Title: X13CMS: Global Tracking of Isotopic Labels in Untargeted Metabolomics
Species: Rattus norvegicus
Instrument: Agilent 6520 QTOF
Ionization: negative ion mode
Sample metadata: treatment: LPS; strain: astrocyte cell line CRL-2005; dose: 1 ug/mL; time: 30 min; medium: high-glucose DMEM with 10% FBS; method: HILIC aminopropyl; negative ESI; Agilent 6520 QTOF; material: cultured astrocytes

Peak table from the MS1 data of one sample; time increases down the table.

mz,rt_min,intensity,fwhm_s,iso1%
396.251,2.26,5.1e3,32,-
219.029,2.26,3.7e3,18,-
265.123,2.26,3.3e3,14,-
377.276,2.26,2.7e3,21,-
250.077,2.26,2.5e3,27,-
209.080,2.28,7.7e3,19,-
297.236,2.28,2.9e3,8,-
601.356,2.28,2.8e3,31,-
204.122,2.29,7.4e3,23,-
465.302,2.29,4.6e3,26,-
247.057,2.29,4.5e3,14,-
220.064,2.29,3.2e3,39,-
103.048,2.29,2.9e3,13,-
485.284,2.29,2.7e3,14,-
246.075,2.31,1.0e4,10,-
868.561,2.31,4.1e3,40,-
720.390,2.31,3.0e3,6,-
763.519,2.31,2.6e3,9,-
374.137,2.33,6.4e3,22,-
249.085,2.33,5.1e3,11,-
217.034,2.34,2.9e3,31,-
464.295,2.34,2.7e3,14,-
397.233,2.36,4.2e3,10,-
211.064,2.36,4.0e3,27,-
383.231,2.36,2.5e3,7,-
211.132,2.37,1.1e4,10,-
219.029,2.37,4.6e3,20,-
475.248,2.39,3.9e3,4,-
357.140,2.39,2.6e3,16,-
670.335,2.39,2.5e3,5,-
194.056,2.40,3.4e3,42,-
744.406,2.40,2.6e3,10,-
437.270,2.42,7.4e3,24,-
356.090,2.42,4.8e3,9,-
607.332,2.42,4.8e3,9,-
619.340,2.42,3.5e3,9,-
612.336,2.42,3.2e3,8,-
102.053,2.42,3.0e3,27,-
163.057,2.42,2.8e3,9,-
476.269,2.44,4.0e3,16,44
732.403,2.44,4.0e3,29,-
614.334,2.44,3.6e3,13,-
578.317,2.44,3.2e3,30,-
608.343,2.44,3.1e3,17,-
700.396,2.44,2.9e3,15,-
588.318,2.45,7.3e3,13,40
425.355,2.45,2.9e3,28,-
1015.661,2.45,2.9e3,5,73
680.397,2.45,2.7e3,10,-
457.235,2.45,2.7e3,13,-
989.644,2.45,2.5e3,5,-
469.279,2.47,1.2e4,26,29
409.232,2.47,1.1e4,10,24
298.129,2.47,6.1e3,8,-
720.405,2.47,4.7e3,11,41
791.411,2.47,3.2e3,12,-
592.320,2.47,3.0e3,11,-
707.396,2.47,2.9e3,30,-
564.399,2.47,2.7e3,15,-
407.221,2.47,2.7e3,5,-
669.292,2.48,7.7e3,40,-
538.309,2.48,5.0e3,12,37
372.155,2.48,3.6e3,16,-
338.211,2.50,1.1e4,11,-
418.970,2.50,8.6e3,13,-
209.076,2.50,5.8e3,6,-
453.278,2.50,4.5e3,31,-
476.259,2.50,4.3e3,4,47
649.118,2.50,3.9e3,9,-
356.045,2.50,3.6e3,12,-
372.158,2.50,3.2e3,10,-
283.090,2.50,3.1e3,15,-
231.082,2.50,2.5e3,8,-
296.080,2.51,1.4e4,23,-
68.996,2.51,7.4e3,53,-
343.148,2.51,6.6e3,9,-
499.287,2.51,5.5e3,18,-
670.336,2.51,3.4e3,7,-
502.010,2.51,3.1e3,28,-
280.127,2.51,3.0e3,6,-
498.262,2.51,2.9e3,27,-
722.501,2.51,2.8e3,25,-
793.529,2.53,6.0e3,33,-
543.317,2.53,4.3e3,16,-
607.317,2.53,3.9e3,16,-
195.048,2.53,3.7e3,8,-
253.020,2.53,3.2e3,11,-
411.238,2.54,1.3e4,15,22
455.264,2.54,8.2e3,17,23
394.973,2.54,5.7e3,19,-
748.514,2.54,5.4e3,22,48
291.090,2.54,3.7e3,8,-
221.054,2.54,3.6e3,41,-
373.120,2.54,3.3e3,15,-
485.274,2.56,1.0e4,29,-
450.258,2.56,6.1e3,24,-
225.063,2.56,5.7e3,13,-
277.059,2.56,5.5e3,21,-
573.324,2.56,4.0e3,27,47
231.079,2.56,3.3e3,8,-
747.500,2.56,3.3e3,22,-
288.083,2.56,3.0e3,14,-
564.307,2.56,2.7e3,6,-
287.086,2.58,1.3e4,11,-
475.232,2.58,1.1e4,27,-
519.258,2.58,8.6e3,28,36
563.285,2.58,5.1e3,25,-
681.293,2.58,4.4e3,22,-
349.197,2.58,3.0e3,8,-
301.233,2.58,2.7e3,22,-
431.208,2.59,1.2e4,28,30
776.536,2.59,5.5e3,23,59
804.558,2.59,4.3e3,34,55
802.549,2.59,4.2e3,24,65
830.572,2.59,3.5e3,22,59
486.291,2.59,3.2e3,13,-
493.314,2.59,3.2e3,25,-
180.058,2.59,3.2e3,69,-
449.140,2.59,3.1e3,17,-
144.045,2.59,2.7e3,16,-
745.501,2.61,4.3e3,22,-
535.268,2.61,4.0e3,19,-
682.329,2.61,3.9e3,22,-
412.963,2.61,3.9e3,18,-
441.248,2.64,1.5e4,26,26
211.068,2.64,6.7e3,9,-
746.503,2.64,4.2e3,15,-
356.100,2.65,9.7e3,17,-
541.271,2.65,8.8e3,15,-
357.141,2.65,3.7e3,9,-
181.057,2.65,3.6e3,30,-
368.975,2.65,2.5e3,14,-
301.101,2.67,8.4e3,15,-
552.312,2.67,5.2e3,37,-
355.199,2.67,4.4e3,25,-
417.206,2.69,1.2e4,31,-
405.153,2.69,3.5e3,62,43
582.361,2.70,1.5e4,37,-
136.989,2.70,2.6e3,68,-
239.073,2.72,3.2e3,18,-
399.222,2.72,2.6e3,28,-
404.147,2.73,1.1e4,58,-
233.046,2.73,8.0e3,40,-
398.227,2.73,6.1e3,26,-
602.338,2.73,5.5e3,42,-
418.208,2.73,4.6e3,24,-
247.054,2.73,4.1e3,23,-
580.353,2.75,1.3e4,44,-
387.181,2.76,6.8e3,25,-
698.319,2.76,3.8e3,12,-
555.338,2.78,8.1e3,48,-
581.339,2.78,4.8e3,13,-
551.265,2.78,3.8e3,35,-
578.328,2.78,3.2e3,41,-
194.937,2.78,2.7e3,38,-
101.057,2.79,5.9e3,97,-
583.363,2.79,5.2e3,42,-
568.343,2.79,2.5e3,10,-
728.359,2.81,4.3e3,23,51
342.197,2.81,3.7e3,27,-
134.972,2.83,5.3e3,131,-
349.201,2.83,3.7e3,20,-
103.016,2.84,6.3e3,29,-
174.957,2.84,3.0e3,27,-
116.960,2.86,3.0e3,96,-
626.338,2.86,2.8e3,38,-
495.327,2.89,2.6e3,18,-
393.271,2.90,4.6e3,14,-
445.193,2.90,4.2e3,18,-
242.173,2.90,2.8e3,7,-
695.304,2.92,1.3e4,14,45
975.488,2.92,4.5e3,8,70
868.579,2.92,4.4e3,27,-
788.530,2.92,4.1e3,30,54
866.569,2.92,4.0e3,29,57
698.306,2.92,3.9e3,9,-
343.167,2.92,3.8e3,16,34
870.585,2.92,2.9e3,30,44
395.259,2.92,2.9e3,5,-
628.341,2.92,2.8e3,44,-
225.079,2.92,2.8e3,26,-
816.564,2.94,1.3e4,28,51
844.591,2.94,1.1e4,29,52
842.569,2.94,5.4e3,27,55
961.473,2.94,3.9e3,8,60
901.440,2.94,3.4e3,10,-
250.142,2.94,3.3e3,13,-
429.189,2.94,2.5e3,16,-
654.304,2.95,4.0e3,29,54
840.558,2.95,3.8e3,30,55
295.159,2.97,7.4e3,20,-
714.347,2.97,3.4e3,28,-
239.074,2.97,3.2e3,92,-
211.060,2.98,7.5e3,75,-
247.052,3.00,3.1e3,6,-
176.982,3.01,4.1e3,69,-
403.190,3.01,3.4e3,35,-
296.081,3.01,3.1e3,8,-
567.271,3.03,4.5e3,25,-
525.261,3.03,2.6e3,4,-
